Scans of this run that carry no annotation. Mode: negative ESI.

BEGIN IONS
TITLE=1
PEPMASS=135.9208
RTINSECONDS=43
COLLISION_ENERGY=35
107.0501 17
104.9014 17
65.9456 16
61.9880 100
END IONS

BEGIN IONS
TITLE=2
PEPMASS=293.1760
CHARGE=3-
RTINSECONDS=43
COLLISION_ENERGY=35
776.2738 9
447.9453 8
396.1024 9
352.2992 8
293.1772 14
247.0672 8
236.1049 55
221.2658 8
221.1542 100
220.1464 33
192.1154 10
181.8333 8
173.5431 26
171.6275 7
170.8310 8
156.3624 9
124.8571 8
123.2141 8
110.8985 16
77.9871 7
64.1366 7
63.6692 7
END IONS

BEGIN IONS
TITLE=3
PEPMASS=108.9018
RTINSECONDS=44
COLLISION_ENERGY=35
95.9982 74
83.0554 80
70.9589 100
59.8957 84
END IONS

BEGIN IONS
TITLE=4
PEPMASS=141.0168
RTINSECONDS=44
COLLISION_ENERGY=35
59.0135 100
END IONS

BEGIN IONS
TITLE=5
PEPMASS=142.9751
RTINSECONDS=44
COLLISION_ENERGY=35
59.0135 100
END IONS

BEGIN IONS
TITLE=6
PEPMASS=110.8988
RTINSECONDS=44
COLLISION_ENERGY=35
95.9835 81
84.1661 91
78.6732 100
66.1575 86
END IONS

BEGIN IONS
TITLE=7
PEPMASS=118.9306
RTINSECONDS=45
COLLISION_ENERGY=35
59.0135 100
END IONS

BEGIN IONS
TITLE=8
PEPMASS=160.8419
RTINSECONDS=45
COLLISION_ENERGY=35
160.8414 100
137.8259 12
133.0910 14
131.1609 12
59.0134 23
END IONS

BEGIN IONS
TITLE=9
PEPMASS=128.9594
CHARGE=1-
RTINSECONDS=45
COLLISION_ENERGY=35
77.4675 96
77.3844 92
75.2509 100
60.5241 94
59.1387 89
END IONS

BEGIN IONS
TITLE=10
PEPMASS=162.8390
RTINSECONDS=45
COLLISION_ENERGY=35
162.8385 100
133.3218 19
128.1884 22
114.4202 19
104.2055 19
93.7238 20
92.2122 20
70.4885 18
67.7882 17
64.4368 19
61.9879 39
61.4232 19
55.7384 21
END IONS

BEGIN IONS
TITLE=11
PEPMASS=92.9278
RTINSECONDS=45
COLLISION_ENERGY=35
76.3537 56
75.9850 58
67.1945 54
65.9979 62
65.0141 100
63.7536 55
51.7239 72
END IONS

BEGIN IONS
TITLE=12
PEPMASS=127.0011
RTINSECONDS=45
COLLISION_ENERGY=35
73.1267 7
68.1027 7
67.0488 7
64.2826 8
61.9409 7
59.0135 100
END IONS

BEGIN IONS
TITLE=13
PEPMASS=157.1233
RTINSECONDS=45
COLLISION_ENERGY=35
59.0135 100
END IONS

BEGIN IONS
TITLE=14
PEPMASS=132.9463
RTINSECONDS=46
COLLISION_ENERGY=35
128.7889 22
107.3383 21
84.5570 22
59.0135 100
51.3348 25
END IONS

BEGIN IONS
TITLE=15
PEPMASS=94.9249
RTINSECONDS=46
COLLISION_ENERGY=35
89.1599 77
76.9697 100
63.0718 69
58.7248 89
54.3317 83
53.1970 84
END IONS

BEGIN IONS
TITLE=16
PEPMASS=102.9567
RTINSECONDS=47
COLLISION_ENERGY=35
88.5727 42
82.9183 39
81.3642 41
79.6447 45
79.3101 55
78.7437 42
59.4982 41
59.0134 100
END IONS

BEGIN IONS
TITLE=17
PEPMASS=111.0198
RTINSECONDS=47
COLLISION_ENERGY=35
111.0193 100
103.3402 66
102.8012 74
85.5527 58
65.9145 64
62.5061 75
END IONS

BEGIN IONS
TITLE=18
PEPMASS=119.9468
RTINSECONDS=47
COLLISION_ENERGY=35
60.0168 7
59.0135 100
END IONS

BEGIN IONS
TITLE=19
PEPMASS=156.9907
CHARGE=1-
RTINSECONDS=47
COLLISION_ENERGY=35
59.0135 100
END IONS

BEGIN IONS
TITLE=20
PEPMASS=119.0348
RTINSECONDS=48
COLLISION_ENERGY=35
59.0135 100
END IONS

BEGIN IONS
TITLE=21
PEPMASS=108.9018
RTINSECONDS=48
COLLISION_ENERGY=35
88.1898 77
75.4694 75
69.5605 80
68.9127 72
64.1071 100
58.6565 76
53.6967 82
END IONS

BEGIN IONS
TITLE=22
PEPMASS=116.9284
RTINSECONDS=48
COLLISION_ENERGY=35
116.9281 69
99.9254 100
68.8999 5
59.0133 15
END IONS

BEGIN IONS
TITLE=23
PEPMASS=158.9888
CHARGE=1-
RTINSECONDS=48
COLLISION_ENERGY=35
116.9281 3
61.0176 6
60.0167 4
59.0135 100
END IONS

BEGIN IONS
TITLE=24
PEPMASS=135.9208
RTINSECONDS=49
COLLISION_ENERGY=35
99.9251 22
93.0327 18
91.9750 16
67.9548 13
61.9880 100
END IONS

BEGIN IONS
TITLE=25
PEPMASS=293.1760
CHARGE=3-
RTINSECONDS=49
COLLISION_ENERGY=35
778.7747 9
304.5893 8
299.5298 7
293.1780 20
236.1048 54
221.1543 100
220.1461 32
216.3356 8
204.3065 7
173.5444 20
159.3004 8
153.4772 8
143.6361 9
131.1880 7
110.8984 21
108.9017 9
96.9705 8
96.9595 8
83.0069 8
74.6165 9
65.6976 7
54.3704 8
END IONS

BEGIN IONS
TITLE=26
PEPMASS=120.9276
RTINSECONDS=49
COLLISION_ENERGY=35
93.0342 20
61.0178 30
60.0168 72
59.0135 100
END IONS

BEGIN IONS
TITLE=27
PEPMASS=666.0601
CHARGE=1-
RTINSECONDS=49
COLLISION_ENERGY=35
666.0588 100
636.0614 2
620.0657 4
543.0391 1
515.0445 1
486.0307 1
358.9999 5
249.0553 3
248.0476 2
221.0604 4
193.0655 2
184.0399 9
179.0093 1
99.9255 1
END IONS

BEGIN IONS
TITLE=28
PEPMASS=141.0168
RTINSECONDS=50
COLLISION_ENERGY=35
59.0135 100
END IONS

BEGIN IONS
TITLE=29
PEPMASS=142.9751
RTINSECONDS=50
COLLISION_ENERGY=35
59.0135 100
END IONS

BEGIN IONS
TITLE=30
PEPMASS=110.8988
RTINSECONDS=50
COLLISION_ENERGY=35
102.6457 81
90.3721 83
88.1621 69
87.7566 78
81.5433 100
76.6082 74
67.4343 75
66.8706 79
64.6688 76
END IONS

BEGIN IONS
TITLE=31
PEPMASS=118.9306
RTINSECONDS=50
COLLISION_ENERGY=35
59.0135 100
END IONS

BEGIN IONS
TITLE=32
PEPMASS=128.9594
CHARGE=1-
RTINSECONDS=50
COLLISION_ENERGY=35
114.2275 91
110.4503 76
107.5445 80
106.5722 87
99.4719 87
74.7117 100
66.2480 87
65.5325 79
61.5586 78
56.1633 79
END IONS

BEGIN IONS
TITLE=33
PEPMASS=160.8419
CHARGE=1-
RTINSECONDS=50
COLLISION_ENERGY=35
160.8416 100
78.5206 18
59.0134 40
54.8426 16
53.4254 18
52.2356 21
51.1498 17
50.5830 18
END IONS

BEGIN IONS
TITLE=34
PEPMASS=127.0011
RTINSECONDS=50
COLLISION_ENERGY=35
113.3505 7
113.3372 8
98.5341 8
85.4267 7
84.8076 7
81.8564 7
72.2374 8
67.4774 8
67.3218 8
60.9899 7
59.0135 100
56.5441 7
END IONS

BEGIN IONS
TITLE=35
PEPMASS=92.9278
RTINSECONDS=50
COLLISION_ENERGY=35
71.9267 59
69.0237 58
65.0141 100
59.0134 66
END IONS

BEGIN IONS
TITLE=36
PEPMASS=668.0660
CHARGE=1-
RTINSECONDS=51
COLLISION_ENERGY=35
668.0626 100
638.0662 1
622.0691 3
621.0720 1
588.4376 1
545.0441 1
488.0363 1
487.0335 1
361.0016 2
360.0030 2
358.9994 2
339.1989 1
250.0583 1
249.0542 2
248.0473 1
223.0664 1
222.0635 1
221.0603 3
193.0653 1
185.0433 3
184.0399 6
179.0092 1
END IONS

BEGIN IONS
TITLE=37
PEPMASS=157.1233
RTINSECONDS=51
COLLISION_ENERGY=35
59.0135 100
END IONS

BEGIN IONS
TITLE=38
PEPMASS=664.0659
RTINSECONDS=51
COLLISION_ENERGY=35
664.0644 100
618.0714 2
582.2140 2
433.1945 1
431.3436 1
394.3199 2
357.0045 5
339.1997 2
320.8288 2
293.1791 3
249.0545 2
230.9630 1
221.0607 4
201.2520 1
184.0400 8
135.9562 1
104.8921 1
END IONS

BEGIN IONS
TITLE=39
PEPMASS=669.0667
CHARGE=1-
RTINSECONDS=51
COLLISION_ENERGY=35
669.0644 100
623.0682 4
517.8262 3
473.2776 5
352.9176 3
339.1995 6
337.2054 21
297.1833 3
293.1786 15
286.2103 3
251.7511 3
184.0396 8
119.9080 3
96.9596 3
END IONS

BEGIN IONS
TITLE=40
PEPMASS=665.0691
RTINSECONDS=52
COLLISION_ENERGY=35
665.0673 6
359.0001 4
339.1993 100
325.1837 90
184.0399 7
183.0117 6
END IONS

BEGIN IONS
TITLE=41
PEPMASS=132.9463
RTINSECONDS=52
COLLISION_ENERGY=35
76.0366 33
61.9512 36
60.0109 32
59.0134 100
END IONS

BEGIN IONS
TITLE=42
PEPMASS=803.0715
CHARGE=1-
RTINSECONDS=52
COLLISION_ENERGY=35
803.0707 79
754.7189 15
477.3416 19
463.3250 24
425.2567 16
340.2023 25
339.1996 100
326.1869 15
325.1831 24
293.1792 16
281.2481 19
253.2174 19
128.1612 13
119.0679 15
78.9803 14
67.9553 13
END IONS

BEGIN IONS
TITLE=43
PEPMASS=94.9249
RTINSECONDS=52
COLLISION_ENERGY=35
80.1412 100
70.2589 90
69.0995 94
67.1320 96
66.4915 86
64.2997 82
END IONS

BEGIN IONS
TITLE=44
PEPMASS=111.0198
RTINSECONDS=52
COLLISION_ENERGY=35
111.0197 100
85.0041 60
58.0773 69
56.0765 62
END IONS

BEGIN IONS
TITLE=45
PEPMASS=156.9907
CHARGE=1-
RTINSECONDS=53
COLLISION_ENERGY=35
59.0135 100
END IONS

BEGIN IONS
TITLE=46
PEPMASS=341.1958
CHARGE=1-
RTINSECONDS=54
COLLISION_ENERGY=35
341.1964 100
199.0232 1
186.0158 6
185.0165 5
185.0077 35
184.0150 11
183.0118 10
171.9998 1
END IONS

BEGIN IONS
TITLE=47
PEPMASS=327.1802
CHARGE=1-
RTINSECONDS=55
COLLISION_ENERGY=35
327.1815 100
199.0233 1
186.0246 2
186.0157 10
185.0166 7
185.0077 45
184.0149 13
183.0118 12
END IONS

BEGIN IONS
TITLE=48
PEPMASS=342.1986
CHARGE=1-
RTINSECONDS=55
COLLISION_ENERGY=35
342.1980 100
199.0235 1
187.0191 2
186.0100 13
185.0165 5
185.0076 29
184.0151 5
183.0119 2
END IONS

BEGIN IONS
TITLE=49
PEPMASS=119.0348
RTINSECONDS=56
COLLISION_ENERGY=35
59.0135 100
END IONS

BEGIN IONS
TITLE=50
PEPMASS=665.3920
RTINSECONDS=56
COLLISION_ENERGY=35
340.2026 5
339.1993 100
326.1869 4
325.1837 90
183.0116 6
END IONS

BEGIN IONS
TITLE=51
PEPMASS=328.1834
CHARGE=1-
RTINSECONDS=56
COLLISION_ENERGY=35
328.1819 100
187.0187 4
186.0099 15
185.0164 5
185.0076 30
184.0151 4
183.0115 2
END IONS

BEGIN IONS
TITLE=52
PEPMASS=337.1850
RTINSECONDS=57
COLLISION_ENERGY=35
337.1837 69
183.0118 7
122.9753 4
96.9597 100
79.9570 10
END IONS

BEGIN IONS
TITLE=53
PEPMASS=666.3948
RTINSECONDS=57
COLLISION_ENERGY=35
617.2150 3
340.2026 64
339.1994 83
326.1870 54
325.1838 71
256.2363 12
255.2325 23
228.2047 45
227.2012 100
200.1734 19
199.1700 61
184.0398 4
183.0115 7
152.9953 17
78.9585 8
END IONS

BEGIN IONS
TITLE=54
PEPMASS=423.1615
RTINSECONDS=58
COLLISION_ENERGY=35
339.1993 29
326.1869 7
325.1837 100
184.0194 3
183.0116 18
END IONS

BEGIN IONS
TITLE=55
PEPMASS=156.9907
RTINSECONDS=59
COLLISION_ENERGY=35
59.0135 100
END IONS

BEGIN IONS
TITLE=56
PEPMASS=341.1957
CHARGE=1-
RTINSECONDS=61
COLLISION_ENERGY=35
341.1966 56
281.2482 100
186.0158 3
185.0163 4
185.0076 23
184.0146 7
183.0115 9
59.0135 5
END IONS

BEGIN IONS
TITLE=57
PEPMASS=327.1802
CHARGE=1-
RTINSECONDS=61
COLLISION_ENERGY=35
327.1805 85
284.2675 12
283.2637 18
281.2483 100
255.2326 6
186.0159 8
185.0163 7
185.0076 44
184.0146 13
183.0118 13
89.0239 4
59.0134 4
END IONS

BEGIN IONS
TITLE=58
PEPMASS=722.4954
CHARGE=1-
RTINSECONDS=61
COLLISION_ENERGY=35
722.4961 78
258.2415 5
257.2388 19
256.2369 50
255.2328 42
255.2218 29
254.2203 100
253.2169 81
171.0059 5
154.9996 4
152.9954 17
78.9587 9
END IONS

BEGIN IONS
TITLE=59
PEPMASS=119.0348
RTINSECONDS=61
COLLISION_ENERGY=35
59.0135 100
END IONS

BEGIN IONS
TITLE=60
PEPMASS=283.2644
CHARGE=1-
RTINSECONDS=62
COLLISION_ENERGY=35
283.2639 100
END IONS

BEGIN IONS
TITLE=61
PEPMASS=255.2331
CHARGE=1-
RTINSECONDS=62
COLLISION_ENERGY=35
255.2327 100
END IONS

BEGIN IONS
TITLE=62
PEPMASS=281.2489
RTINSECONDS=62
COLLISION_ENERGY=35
281.2482 100
END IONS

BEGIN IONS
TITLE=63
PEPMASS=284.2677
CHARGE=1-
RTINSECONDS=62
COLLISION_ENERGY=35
284.2673 100
79.9570 1
END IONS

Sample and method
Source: Vibrio cholerae
Acquired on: Thermo Fusion Orbitrap
Sample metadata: method: hilic neg; strain: N16961 background; material: bacterial cells; sample source: Bacterial origin; factor: mutanat
Project: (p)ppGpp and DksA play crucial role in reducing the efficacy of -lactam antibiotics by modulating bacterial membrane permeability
